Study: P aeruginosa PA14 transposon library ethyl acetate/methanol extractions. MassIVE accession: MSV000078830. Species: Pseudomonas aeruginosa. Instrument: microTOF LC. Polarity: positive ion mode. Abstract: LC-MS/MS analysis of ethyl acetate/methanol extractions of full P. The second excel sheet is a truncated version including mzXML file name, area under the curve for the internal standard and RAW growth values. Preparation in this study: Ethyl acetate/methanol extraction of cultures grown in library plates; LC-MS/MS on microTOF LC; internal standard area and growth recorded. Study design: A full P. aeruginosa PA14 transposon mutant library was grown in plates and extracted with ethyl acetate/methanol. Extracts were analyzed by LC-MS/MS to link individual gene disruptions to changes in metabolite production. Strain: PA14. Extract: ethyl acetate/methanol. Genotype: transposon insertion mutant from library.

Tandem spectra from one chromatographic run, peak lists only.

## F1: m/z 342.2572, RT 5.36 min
172.076 = 100.0
159.070 = 70.9
324.236 = 59.1
162.057 = 46.8
186.090 = 45.8
175.061 = 44.3
230.110 = 44.3
188.071 = 37.0
158.059 = 36.0
160.075 = 34.0
244.135 = 28.1
173.085 = 23.1
231.120 = 18.2
176.066 = 17.7
185.084 = 17.7
214.125 = 17.2
212.106 = 16.7
240.236 = 16.3

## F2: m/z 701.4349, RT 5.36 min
409.298 = 100.0
315.107 = 82.5
211.131 = 29.1
503.243 = 26.9
555.346 = 19.7
410.300 = 18.1
239.163 = 17.5
556.368 = 11.8
316.108 = 9.4
169.047 = 7.8
251.035 = 7.4
531.285 = 6.8
577.515 = 6.6
127.037 = 6.2
171.145 = 6.2
319.032 = 6.2
212.134 = 6.0
269.134 = 5.8

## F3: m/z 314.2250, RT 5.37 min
175.066 = 100.0
188.074 = 45.3
312.227 = 35.3
176.066 = 31.8
146.060 = 30.8
199.098 = 29.1
184.080 = 27.7
185.084 = 25.9
147.066 = 23.2
217.101 = 18.7
186.063 = 18.3
212.084 = 17.6
170.054 = 17.3
227.098 = 16.6
77.042 = 15.6
202.093 = 13.8
189.083 = 13.5
172.075 = 12.5

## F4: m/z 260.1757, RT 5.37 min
175.062 = 100.0
188.072 = 50.0
258.151 = 32.8
147.066 = 28.3
107.051 = 24.4
174.059 = 18.3
193.095 = 17.2
147.121 = 16.7
146.060 = 15.6
242.157 = 15.6
189.090 = 15.0
151.051 = 14.4
201.077 = 14.4
142.070 = 13.9
186.100 = 10.6
176.062 = 9.4

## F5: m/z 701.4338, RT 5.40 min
315.105 = 100.0
409.297 = 57.3
555.345 = 20.4
503.245 = 13.4
333.110 = 12.4
211.128 = 11.3
239.161 = 8.8
357.193 = 7.3
410.303 = 7.3
385.213 = 6.9
531.273 = 6.6
504.241 = 5.5
316.102 = 4.9
199.169 = 4.8
556.357 = 4.3
412.304 = 4.1
209.082 = 4.0
505.241 = 4.0

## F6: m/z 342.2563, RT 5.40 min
159.068 = 100.0
324.237 = 29.9
175.065 = 23.6
186.088 = 23.6
172.077 = 20.9
189.077 = 18.4
200.104 = 18.4
188.077 = 17.8
340.262 = 15.7
198.094 = 15.4
202.089 = 15.4
160.073 = 14.3
174.067 = 10.7
162.055 = 10.2
184.066 = 9.3
212.115 = 9.3
213.119 = 9.3
228.142 = 9.3

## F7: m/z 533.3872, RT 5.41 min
153.128 = 100.0
171.138 = 71.0
199.169 = 50.2
181.158 = 43.4
135.116 = 41.2
95.087 = 28.7
179.145 = 22.3
161.133 = 17.3
180.149 = 17.3
163.144 = 16.5
154.131 = 13.3
143.105 = 9.6
119.084 = 9.3
121.103 = 9.3
97.069 = 9.0
71.060 = 8.5
83.052 = 8.5
138.139 = 8.2

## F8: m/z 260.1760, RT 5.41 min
175.064 = 100.0
147.067 = 29.0
258.144 = 27.2
186.057 = 23.1
189.077 = 23.1
142.062 = 17.2
200.066 = 16.0
176.070 = 15.4
158.068 = 14.8

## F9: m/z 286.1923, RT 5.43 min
186.056 = 100.0
175.064 = 68.5
188.066 = 34.4
147.067 = 25.1
158.063 = 10.9
128.052 = 10.3
214.122 = 8.8
146.060 = 8.1
200.074 = 6.9
130.055 = 6.6
187.063 = 6.3
133.055 = 6.2
174.048 = 5.7
198.089 = 5.7
184.079 = 5.4
192.069 = 5.4
103.053 = 5.0
150.057 = 4.7

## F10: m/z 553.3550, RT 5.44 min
357.185 = 100.0
407.276 = 86.9
211.132 = 80.7
408.287 = 40.0
409.286 = 21.1
358.195 = 16.4
431.522 = 16.0
385.216 = 14.2
217.176 = 12.4
237.134 = 12.0
344.783 = 10.9
129.057 = 10.5
212.133 = 9.8
187.070 = 9.1
247.081 = 9.1
286.178 = 9.1
199.137 = 8.7
318.132 = 8.7

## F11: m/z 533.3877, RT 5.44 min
153.128 = 100.0
161.132 = 52.9
179.140 = 42.3
135.119 = 39.4
171.140 = 35.7
137.133 = 26.5
163.151 = 18.9
181.159 = 17.6
155.143 = 17.3
138.137 = 14.2
95.089 = 12.5
133.102 = 12.2
199.167 = 12.2
180.150 = 9.6
111.118 = 9.3
162.125 = 7.8
119.087 = 7.0
172.146 = 7.0

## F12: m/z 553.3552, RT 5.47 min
357.187 = 100.0
407.274 = 78.8
211.130 = 61.0
187.060 = 28.2
169.049 = 26.8
408.275 = 19.7
358.192 = 17.6
409.289 = 17.6
128.984 = 10.8
212.143 = 10.3
214.087 = 8.7
487.249 = 8.7
369.190 = 8.4
363.724 = 7.7
411.191 = 7.7
173.009 = 7.5
384.209 = 7.3
183.147 = 7.0

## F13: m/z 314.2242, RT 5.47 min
188.069 = 100.0
186.053 = 43.0
146.060 = 41.5
147.072 = 30.0
200.078 = 30.0
175.068 = 26.6
176.068 = 23.7
260.062 = 21.7
156.034 = 20.3
312.196 = 20.3
159.074 = 19.8
221.063 = 19.8
279.170 = 19.3
230.110 = 18.8
189.107 = 16.4
202.090 = 15.5
258.174 = 15.5
286.189 = 15.5

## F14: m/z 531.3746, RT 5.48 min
153.129 = 100.0
135.117 = 52.6
161.134 = 49.2
179.144 = 43.6
171.139 = 42.3
137.133 = 22.9
95.087 = 19.8
81.072 = 19.6
111.118 = 15.5
154.132 = 15.1
163.149 = 13.5
181.156 = 11.2
189.147 = 11.0
125.126 = 8.8
323.108 = 8.1
109.101 = 7.2
445.402 = 7.2
107.078 = 6.7

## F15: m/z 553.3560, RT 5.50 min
407.279 = 100.0
357.190 = 85.9
211.132 = 31.9
409.287 = 28.2
408.281 = 19.7
169.047 = 17.6
239.160 = 17.0
509.082 = 16.0
187.058 = 12.2
358.183 = 10.4
212.128 = 8.8
163.150 = 8.5
289.206 = 8.0
315.138 = 7.7
385.215 = 7.2
410.313 = 7.2
172.071 = 6.9
202.108 = 6.9

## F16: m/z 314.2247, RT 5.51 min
175.063 = 100.0
186.056 = 25.9
188.074 = 21.7
174.056 = 16.2
312.193 = 14.7
172.088 = 9.7
216.060 = 9.4
161.050 = 8.6
194.079 = 8.4
201.080 = 8.1
272.211 = 8.1
184.080 = 7.9
146.057 = 7.6
187.053 = 7.6
178.076 = 7.3
241.106 = 7.3
258.153 = 7.3
210.096 = 7.1

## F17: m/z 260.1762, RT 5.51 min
175.065 = 100.0
258.143 = 31.8
188.072 = 25.2
180.080 = 20.2
118.063 = 16.7
168.081 = 16.7
147.059 = 16.2
245.101 = 16.2
156.082 = 15.2
162.054 = 14.1
176.069 = 14.1
186.061 = 13.6
190.086 = 10.6

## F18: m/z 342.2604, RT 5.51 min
175.064 = 100.0
340.248 = 48.7
200.110 = 47.9
240.236 = 47.1
176.074 = 38.6
188.067 = 29.4
174.084 = 26.9
257.273 = 26.9
198.078 = 24.4
172.079 = 23.5
324.235 = 23.5
186.083 = 22.7
147.066 = 21.8
185.084 = 21.0
270.191 = 19.3
205.064 = 18.5
149.137 = 17.6
159.066 = 17.6

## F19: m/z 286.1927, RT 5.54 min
186.057 = 100.0
175.062 = 81.1
188.072 = 29.2
146.062 = 20.0
187.064 = 17.8
202.087 = 16.2
174.052 = 13.2
176.071 = 12.5
158.063 = 11.8
198.092 = 8.3
147.066 = 7.2
159.062 = 7.0
160.073 = 7.0
214.078 = 7.0
250.046 = 7.0
215.096 = 6.8
142.070 = 6.6
189.064 = 6.6

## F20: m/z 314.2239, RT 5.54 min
175.062 = 100.0
312.202 = 99.1
188.074 = 94.0
146.063 = 70.7
187.056 = 49.1
186.060 = 41.4
189.077 = 32.7
231.126 = 30.2
147.062 = 29.3
160.073 = 28.4
174.058 = 28.4
202.112 = 27.6
296.218 = 25.9
133.055 = 25.0
183.078 = 24.1
212.106 = 22.4
176.074 = 21.5
260.052 = 21.5

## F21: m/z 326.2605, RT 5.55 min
159.067 = 100.0
184.077 = 89.5
172.072 = 50.5
190.039 = 32.1
185.082 = 27.4
123.025 = 26.3
186.089 = 18.9
187.090 = 18.4
183.078 = 16.8
182.096 = 16.3
146.032 = 13.2
228.132 = 12.6
225.129 = 12.1
221.073 = 11.6
154.066 = 11.1
188.123 = 10.5
256.170 = 10.0
322.193 = 10.0

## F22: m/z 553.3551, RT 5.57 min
357.187 = 100.0
407.276 = 70.1
211.131 = 60.6
408.286 = 12.1
358.190 = 8.5
409.297 = 6.2
169.047 = 5.4
289.130 = 4.9
406.221 = 4.1

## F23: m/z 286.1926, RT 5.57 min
186.054 = 100.0
175.065 = 76.5
147.067 = 27.0
188.069 = 24.7
189.077 = 24.0
201.078 = 20.0
146.065 = 19.8
187.063 = 19.8
200.073 = 12.9
250.156 = 8.9
202.090 = 8.4
159.069 = 8.2
176.073 = 8.2
284.341 = 8.2
252.794 = 7.7
170.070 = 7.2
198.081 = 7.2
172.071 = 6.9

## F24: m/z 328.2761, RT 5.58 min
326.251 = 100.0
172.076 = 24.1
159.069 = 16.6
173.084 = 8.2
184.076 = 7.0
271.124 = 7.0
142.998 = 6.1
168.081 = 5.8
185.077 = 5.6
245.105 = 4.7
212.096 = 4.4
93.065 = 4.3
190.033 = 4.3
213.053 = 4.2
162.038 = 4.0

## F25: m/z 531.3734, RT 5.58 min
153.127 = 100.0
161.133 = 42.1
135.119 = 36.7
137.135 = 30.3
171.140 = 28.8
179.144 = 25.4
95.087 = 18.9
181.159 = 15.2
162.139 = 9.0
154.133 = 8.8
197.156 = 7.9
81.072 = 7.6
199.168 = 7.6
105.075 = 7.0
155.140 = 5.7
97.066 = 5.1
163.148 = 5.0
109.101 = 4.7

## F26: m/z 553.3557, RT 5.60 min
357.186 = 100.0
407.275 = 83.3
211.131 = 66.8
409.292 = 56.9
358.203 = 33.9
187.060 = 14.4
465.256 = 13.8
169.045 = 13.5
408.277 = 13.5
410.297 = 13.3
239.159 = 12.9
212.140 = 12.6
181.159 = 10.6
199.173 = 10.4
83.086 = 8.4
159.066 = 8.4
237.156 = 7.7
378.966 = 7.5

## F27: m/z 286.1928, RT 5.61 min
175.062 = 100.0
186.058 = 91.3
188.072 = 40.8
174.058 = 27.3
189.077 = 26.0
176.072 = 16.3
146.064 = 14.6
147.075 = 13.5
184.079 = 11.2
187.064 = 11.2
202.089 = 11.2
161.050 = 8.9
256.140 = 8.2
109.102 = 7.6
158.038 = 6.6
160.080 = 6.3
200.065 = 5.9
201.076 = 5.7

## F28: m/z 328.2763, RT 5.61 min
326.249 = 100.0
185.084 = 46.8
184.074 = 24.1
172.079 = 16.1
159.071 = 12.6
173.087 = 11.5
207.085 = 11.5
160.069 = 9.2
187.084 = 8.0
214.153 = 7.1
203.044 = 6.6
217.052 = 6.4
198.085 = 6.0
85.038 = 5.7
180.046 = 5.7
311.291 = 5.7
128.052 = 5.3
158.071 = 5.3

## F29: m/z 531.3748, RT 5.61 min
153.128 = 100.0
181.161 = 51.3
171.138 = 27.4
137.134 = 24.0
135.117 = 19.9
199.170 = 17.6
161.135 = 16.5
107.084 = 15.8
163.150 = 15.7
179.143 = 15.7
531.380 = 11.9
95.087 = 9.8
81.071 = 7.6
200.173 = 7.2
164.154 = 7.0
119.090 = 6.5
123.085 = 6.2
154.127 = 5.9

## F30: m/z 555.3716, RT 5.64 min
409.293 = 100.0
357.189 = 90.9
211.133 = 46.4
410.295 = 45.6
407.276 = 38.7
385.224 = 35.4
169.048 = 32.0
239.163 = 23.2
553.334 = 23.2
358.196 = 21.0
237.151 = 16.0
188.062 = 14.1
383.209 = 13.3
187.067 = 12.4
373.145 = 12.2
386.223 = 12.2
291.182 = 11.6
326.245 = 11.3

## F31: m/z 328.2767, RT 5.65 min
326.248 = 100.0
185.084 = 33.6
159.068 = 28.2
184.077 = 23.3
172.078 = 13.6
198.098 = 11.6
186.092 = 9.0
167.042 = 6.4
130.065 = 5.1
146.063 = 5.1
155.001 = 4.8
173.076 = 4.8
242.276 = 4.6
318.122 = 4.5
162.014 = 4.0
286.179 = 4.0

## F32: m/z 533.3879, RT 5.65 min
153.128 = 100.0
181.160 = 93.3
171.138 = 42.8
163.149 = 38.3
135.121 = 35.4
199.169 = 34.4
97.066 = 13.2
155.144 = 10.7
107.088 = 10.1
83.087 = 9.6
154.127 = 9.1
179.147 = 9.1
95.087 = 8.4
79.052 = 7.8
139.118 = 7.8
123.119 = 6.9
111.078 = 6.4
125.102 = 6.3

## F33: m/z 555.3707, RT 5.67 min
409.292 = 100.0
211.130 = 83.9
357.185 = 73.9
385.219 = 55.5
169.048 = 50.3
239.162 = 33.7
553.334 = 26.6
386.223 = 20.0
410.291 = 19.5
358.191 = 17.9
313.093 = 15.0
503.879 = 14.5
411.221 = 13.7
478.440 = 10.3
286.168 = 10.0
437.199 = 9.7
426.268 = 9.5
198.087 = 9.2

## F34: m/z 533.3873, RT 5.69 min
153.127 = 100.0
181.160 = 87.4
163.148 = 58.9
171.140 = 48.9
199.169 = 31.7
135.118 = 22.0
182.163 = 10.7
139.115 = 8.4
133.101 = 6.0
123.117 = 5.7
111.120 = 5.6
164.147 = 5.5
97.069 = 5.2
154.129 = 4.8
137.137 = 4.5
304.358 = 4.0

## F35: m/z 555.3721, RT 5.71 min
409.290 = 100.0
211.131 = 75.5
357.188 = 65.6
385.220 = 41.4
169.049 = 27.0
358.194 = 26.8
410.291 = 21.8
212.133 = 16.2
239.162 = 13.6
313.101 = 13.1
240.164 = 11.9
411.294 = 9.5
273.143 = 6.5
475.794 = 6.4
553.351 = 6.2
121.102 = 5.9
187.063 = 5.7
298.107 = 5.4

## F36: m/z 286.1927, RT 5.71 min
186.056 = 100.0
175.064 = 67.6
146.061 = 24.5
147.070 = 16.8
176.071 = 15.4
284.337 = 14.3
188.068 = 12.4
187.066 = 11.5
214.087 = 8.9
200.073 = 8.7
189.073 = 6.6
198.086 = 6.6
199.064 = 6.0
186.997 = 5.6
159.076 = 5.5
172.071 = 5.5
173.084 = 5.5
202.071 = 5.3

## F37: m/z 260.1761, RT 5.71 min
175.063 = 100.0
147.069 = 28.1
168.172 = 21.2
188.068 = 19.7
184.071 = 17.2
245.171 = 16.8
129.071 = 14.3
144.082 = 13.8
149.075 = 10.8
163.062 = 10.8
146.063 = 10.3
186.052 = 9.9
203.215 = 9.4
176.071 = 7.9

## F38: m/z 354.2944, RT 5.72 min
352.268 = 100.0
173.084 = 58.7
172.075 = 57.8
186.086 = 47.7
313.195 = 33.9
85.026 = 31.2
159.068 = 31.2
229.144 = 29.3
182.087 = 25.7
198.097 = 22.9
174.993 = 22.0
185.084 = 17.4
212.115 = 17.4

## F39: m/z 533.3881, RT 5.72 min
153.129 = 100.0
181.159 = 82.8
199.170 = 48.5
171.137 = 47.7
163.149 = 45.8
135.117 = 38.3
97.072 = 14.3
182.163 = 14.1
95.087 = 12.2
154.131 = 11.6
107.086 = 11.3
111.083 = 10.0
531.384 = 9.3
164.150 = 8.2
83.084 = 7.1
200.173 = 6.6
112.127 = 6.5
121.102 = 5.9

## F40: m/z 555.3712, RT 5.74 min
409.292 = 100.0
211.132 = 51.5
357.187 = 48.0
239.165 = 30.7
187.058 = 21.0
385.220 = 20.7
410.294 = 17.4
358.184 = 10.1
313.092 = 8.8
169.047 = 8.4
413.214 = 6.0
411.210 = 5.9
553.336 = 5.9
386.211 = 5.8
354.125 = 5.6
212.139 = 4.8
535.318 = 4.7
167.001 = 4.4

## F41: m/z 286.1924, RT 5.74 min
186.057 = 100.0
175.062 = 51.9
188.072 = 33.5
147.068 = 11.7
187.062 = 9.6
174.059 = 8.8
146.060 = 8.6
176.060 = 8.4
144.083 = 7.6
159.066 = 7.6
184.080 = 7.0
228.142 = 7.0
202.094 = 6.6
189.099 = 6.0
193.060 = 5.3
214.097 = 5.1
160.073 = 5.0
158.055 = 4.8

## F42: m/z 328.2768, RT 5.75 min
160.073 = 100.0
326.253 = 46.3
159.072 = 44.4
186.092 = 40.7
298.229 = 40.7
273.133 = 37.0
146.025 = 35.2
184.080 = 35.2
172.062 = 25.9
167.042 = 25.0
175.061 = 25.0
100.029 = 21.3
189.077 = 21.3
217.120 = 19.4
245.102 = 18.5
247.122 = 18.5

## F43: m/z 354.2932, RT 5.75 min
172.081 = 100.0
352.272 = 53.9
173.087 = 34.6
174.076 = 32.7
268.110 = 31.7
315.219 = 27.9
282.182 = 26.0
176.066 = 24.0
226.125 = 24.0
214.088 = 20.2
213.110 = 18.3
159.071 = 15.4

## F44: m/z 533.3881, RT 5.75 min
153.129 = 100.0
181.160 = 97.1
163.149 = 47.0
199.170 = 30.3
135.118 = 24.1
171.139 = 17.7
83.087 = 13.5
107.089 = 11.4
154.134 = 7.5
172.141 = 6.4
164.152 = 6.0
182.161 = 5.6
111.085 = 4.9
121.097 = 4.1
110.106 = 4.0
112.115 = 4.0
115.084 = 4.0
167.162 = 4.0

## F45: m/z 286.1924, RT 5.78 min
186.057 = 100.0
175.063 = 30.6
188.071 = 27.0
202.083 = 17.9
146.064 = 13.6
147.071 = 12.2
174.054 = 9.0
172.080 = 8.6
201.076 = 7.9
200.073 = 7.3
159.066 = 6.9
123.081 = 6.8
176.069 = 6.8
189.080 = 5.9
139.890 = 5.4
183.069 = 5.2
184.080 = 5.2
187.058 = 5.1

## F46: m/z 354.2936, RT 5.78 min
172.077 = 100.0
352.268 = 38.4
168.090 = 24.9
159.078 = 21.5
161.131 = 20.9
223.011 = 20.9
142.123 = 19.8
177.048 = 18.6
272.175 = 16.9
173.076 = 15.3
184.068 = 14.1
242.156 = 14.1
212.096 = 11.9
262.163 = 11.3
228.151 = 10.7

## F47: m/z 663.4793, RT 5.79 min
551.327 = 100.0
439.202 = 62.1
496.265 = 60.0
495.273 = 44.7
607.393 = 20.0
327.073 = 15.7
552.318 = 15.7
383.148 = 14.9
373.231 = 10.6
563.129 = 10.6
608.425 = 9.4
147.113 = 8.9
363.165 = 8.9
440.191 = 8.9

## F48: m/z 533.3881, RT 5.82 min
153.129 = 100.0
181.159 = 89.0
163.149 = 44.4
171.140 = 35.1
199.170 = 33.8
135.118 = 21.8
164.153 = 9.2
154.132 = 7.0
182.162 = 6.7
97.063 = 6.4
107.088 = 6.2
136.121 = 5.9
121.104 = 5.7
200.174 = 4.9
123.119 = 4.7
125.099 = 4.0

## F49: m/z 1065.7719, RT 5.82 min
199.170 = 100.0
171.139 = 76.5
387.311 = 43.9
181.158 = 40.8
153.129 = 38.1
189.149 = 37.5
293.126 = 31.6
217.180 = 30.9
200.176 = 16.3
369.299 = 15.7
163.149 = 13.6
239.091 = 13.6
370.305 = 10.7
388.315 = 9.2
135.117 = 8.8
275.113 = 8.7
147.068 = 8.3
164.156 = 6.1

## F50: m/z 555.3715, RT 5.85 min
357.187 = 100.0
409.289 = 78.8
211.129 = 67.6
239.158 = 25.0
410.304 = 19.1
385.230 = 17.1
169.041 = 16.5
411.299 = 11.5
270.180 = 10.6
69.070 = 9.4
187.058 = 9.4
440.238 = 9.1
408.288 = 8.5
228.084 = 8.2
297.997 = 8.2
110.080 = 7.9
193.112 = 7.4
422.198 = 7.4

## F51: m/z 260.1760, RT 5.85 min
175.065 = 100.0
146.060 = 41.0
162.046 = 23.7
186.063 = 19.9
188.067 = 19.9
184.088 = 18.6
163.062 = 14.1
147.066 = 13.5
214.143 = 12.8

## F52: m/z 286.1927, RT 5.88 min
186.057 = 100.0
175.065 = 66.5
188.077 = 24.9
147.069 = 20.1
202.084 = 17.8
201.076 = 15.5
146.065 = 9.6
174.059 = 8.8
162.055 = 7.9
176.066 = 7.3
189.074 = 7.3
200.077 = 6.7
202.171 = 6.1
284.323 = 6.1
198.092 = 5.4
187.061 = 5.2
160.073 = 5.0
161.082 = 5.0

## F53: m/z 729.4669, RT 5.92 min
437.318 = 100.0
315.111 = 66.8
686.440 = 55.3
685.436 = 54.7
531.269 = 51.1
583.374 = 32.6
687.421 = 26.6
438.329 = 23.3
239.166 = 20.5
333.115 = 18.1
589.508 = 15.7
385.214 = 14.2
211.141 = 13.9
277.214 = 12.7
409.280 = 12.7
177.006 = 10.0
181.160 = 10.0
236.046 = 10.0

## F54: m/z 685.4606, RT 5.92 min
353.267 = 100.0
354.285 = 36.0
570.200 = 16.0
407.280 = 15.0
566.128 = 14.5
226.153 = 14.0
167.999 = 13.0
274.187 = 12.0
551.333 = 11.0
553.340 = 11.0
409.125 = 10.5

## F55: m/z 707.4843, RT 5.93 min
181.160 = 100.0
199.172 = 53.1
163.151 = 41.0
227.203 = 22.2
191.186 = 20.2
171.062 = 16.7
182.163 = 16.7
209.192 = 15.6
153.128 = 15.3
239.088 = 14.9
293.127 = 14.2
200.174 = 12.5
275.111 = 12.3
157.124 = 11.2
172.141 = 9.7
183.164 = 9.6
171.140 = 9.4
147.063 = 8.1

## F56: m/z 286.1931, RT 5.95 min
186.055 = 100.0
175.062 = 91.1
188.069 = 22.4
202.084 = 22.4
200.074 = 18.8
176.069 = 16.1
147.064 = 14.1
174.052 = 11.2
146.059 = 11.0
187.064 = 11.0
184.080 = 8.3
104.046 = 8.1
162.063 = 7.7
121.109 = 7.2
270.831 = 7.2
172.075 = 6.6
192.078 = 6.4
202.171 = 5.8

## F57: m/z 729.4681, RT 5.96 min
685.434 = 100.0
686.439 = 70.8
687.443 = 20.5
437.321 = 15.9
370.233 = 7.5
314.200 = 6.7
687.591 = 6.7
688.430 = 6.7
400.982 = 6.5
589.524 = 6.5
591.506 = 6.3
686.883 = 6.3
503.278 = 6.0
583.365 = 6.0
391.161 = 5.8
315.105 = 5.5
363.178 = 5.5
438.328 = 5.5

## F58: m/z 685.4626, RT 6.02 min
353.264 = 100.0
354.276 = 25.8
496.309 = 24.5
274.957 = 18.7
397.172 = 16.8
355.264 = 15.5
495.273 = 12.9
243.040 = 12.3
553.354 = 12.3
682.201 = 12.3

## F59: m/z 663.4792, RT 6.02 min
551.322 = 100.0
439.198 = 75.1
495.270 = 67.0
383.139 = 57.1
607.387 = 30.5
552.333 = 17.5
496.265 = 16.3
327.077 = 14.3
608.387 = 11.3
440.196 = 10.6
553.330 = 10.6
660.304 = 9.1
661.284 = 8.9
328.100 = 8.4
183.155 = 7.6
278.180 = 7.1
452.397 = 7.1
609.781 = 7.1

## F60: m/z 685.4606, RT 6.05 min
321.266 = 100.0
603.362 = 57.5

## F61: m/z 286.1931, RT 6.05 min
186.057 = 100.0
175.067 = 72.1
188.072 = 58.8
187.060 = 47.2
146.059 = 32.3
200.069 = 25.6
201.076 = 21.2
202.087 = 21.2
147.068 = 20.9
159.069 = 17.1
176.074 = 15.5
203.115 = 13.9
212.923 = 13.9
173.087 = 10.4
160.064 = 9.2
155.080 = 8.5
177.150 = 8.2
258.164 = 8.2

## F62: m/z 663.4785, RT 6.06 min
495.268 = 100.0
551.330 = 86.6
439.196 = 64.6
383.139 = 39.4
440.219 = 22.7
552.325 = 21.1
607.393 = 19.8
496.266 = 19.4
553.340 = 14.8
327.079 = 11.7
367.258 = 7.9
537.679 = 7.9
496.689 = 7.7
147.118 = 7.3
497.269 = 7.0
273.955 = 6.6
608.391 = 6.6
281.154 = 6.4

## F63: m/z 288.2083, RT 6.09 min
286.182 = 100.0
175.063 = 81.2
186.054 = 79.5
146.062 = 26.1
147.069 = 25.9
188.070 = 23.1
176.068 = 18.4
189.077 = 13.2
190.086 = 12.4
174.053 = 7.5
129.064 = 7.3
202.090 = 7.1
243.159 = 6.8
187.052 = 6.6
159.070 = 6.2
161.042 = 6.2
184.076 = 6.2
180.072 = 6.0

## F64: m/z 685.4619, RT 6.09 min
177.108 = 100.0
435.158 = 97.0
311.303 = 91.2
609.389 = 73.5
360.268 = 67.6
498.272 = 61.8
497.273 = 58.8

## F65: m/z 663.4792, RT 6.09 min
495.264 = 100.0
551.325 = 77.6
383.140 = 73.5
439.204 = 61.3
552.331 = 33.1
496.269 = 24.9
607.394 = 20.9
440.200 = 18.6
553.325 = 15.0
608.389 = 14.5
288.989 = 9.4
384.144 = 8.9
525.398 = 7.6
498.286 = 7.4
385.171 = 7.1
364.150 = 6.6
363.980 = 6.4
609.374 = 6.1

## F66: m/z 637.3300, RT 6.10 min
581.240 = 100.0
525.178 = 48.5
337.017 = 41.4
582.256 = 40.1
526.183 = 26.2
393.088 = 25.7
295.111 = 21.9
369.178 = 19.4
175.027 = 13.9
449.163 = 13.9
215.087 = 13.5
333.980 = 12.7
219.182 = 12.2
147.113 = 11.8
469.130 = 11.8
583.261 = 10.1
339.031 = 9.7
394.092 = 9.3

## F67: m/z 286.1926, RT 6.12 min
186.055 = 100.0
175.063 = 43.1
188.074 = 21.7
146.059 = 16.1
187.055 = 10.2
187.162 = 8.7
200.069 = 8.3
202.081 = 6.9
176.072 = 6.5
93.047 = 6.3
147.066 = 6.2
256.130 = 5.8
172.080 = 5.6
189.077 = 5.2
201.078 = 4.8
130.036 = 4.6
203.088 = 4.4
270.191 = 4.0

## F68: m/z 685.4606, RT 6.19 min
677.168 = 100.0
412.317 = 96.3
298.174 = 92.6
553.274 = 92.6
609.374 = 92.6
192.007 = 88.9
537.384 = 88.9
681.892 = 88.9
497.291 = 81.5
683.436 = 81.5
441.216 = 74.1
258.902 = 70.4
383.210 = 70.4

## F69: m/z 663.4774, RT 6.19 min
495.264 = 100.0
439.204 = 67.6
551.331 = 63.6
496.268 = 31.7
383.142 = 25.4
607.391 = 24.0
552.332 = 23.5
440.201 = 21.2
608.387 = 17.9
660.298 = 14.7
553.319 = 14.0
251.045 = 7.8
307.097 = 7.3
328.089 = 6.8
147.113 = 6.5
497.256 = 6.2
384.141 = 5.3
327.074 = 5.0

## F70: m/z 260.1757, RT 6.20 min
175.062 = 100.0
176.069 = 55.1
147.074 = 50.0
146.056 = 34.6
199.102 = 34.6
186.066 = 26.9

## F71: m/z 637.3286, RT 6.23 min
581.243 = 100.0
337.025 = 98.4
525.180 = 53.8
393.088 = 41.6
582.245 = 25.5
147.118 = 24.1
526.180 = 17.9
469.118 = 16.6
239.049 = 16.1
338.032 = 11.0
295.109 = 9.7
583.255 = 8.5
260.992 = 6.2
351.175 = 5.5
163.013 = 5.2
394.089 = 5.0
470.110 = 4.9
395.100 = 4.5

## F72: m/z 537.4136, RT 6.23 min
261.122 = 100.0
431.986 = 82.9
288.177 = 68.6
340.312 = 68.6
357.081 = 65.7
369.217 = 62.9
348.366 = 60.0
277.214 = 54.3

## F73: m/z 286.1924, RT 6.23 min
186.055 = 100.0
175.063 = 62.8
188.072 = 52.7
200.075 = 35.8
187.058 = 29.0
202.081 = 15.9
147.077 = 13.8
172.080 = 11.1
162.054 = 10.8
146.061 = 10.1
189.086 = 8.8
198.096 = 8.4
284.295 = 8.4
188.175 = 8.1
170.062 = 7.8
216.136 = 7.1
185.058 = 6.8
183.069 = 6.4

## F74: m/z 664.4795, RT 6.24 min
495.265 = 100.0
551.329 = 72.1
439.203 = 63.1
552.336 = 29.6
607.401 = 28.9
496.266 = 27.6
383.141 = 22.5
327.078 = 18.6
497.272 = 13.4
440.205 = 13.0
328.080 = 9.8
384.153 = 8.2
608.389 = 7.7
150.135 = 7.5
193.157 = 7.4
553.337 = 5.8
609.421 = 5.6
610.444 = 5.2
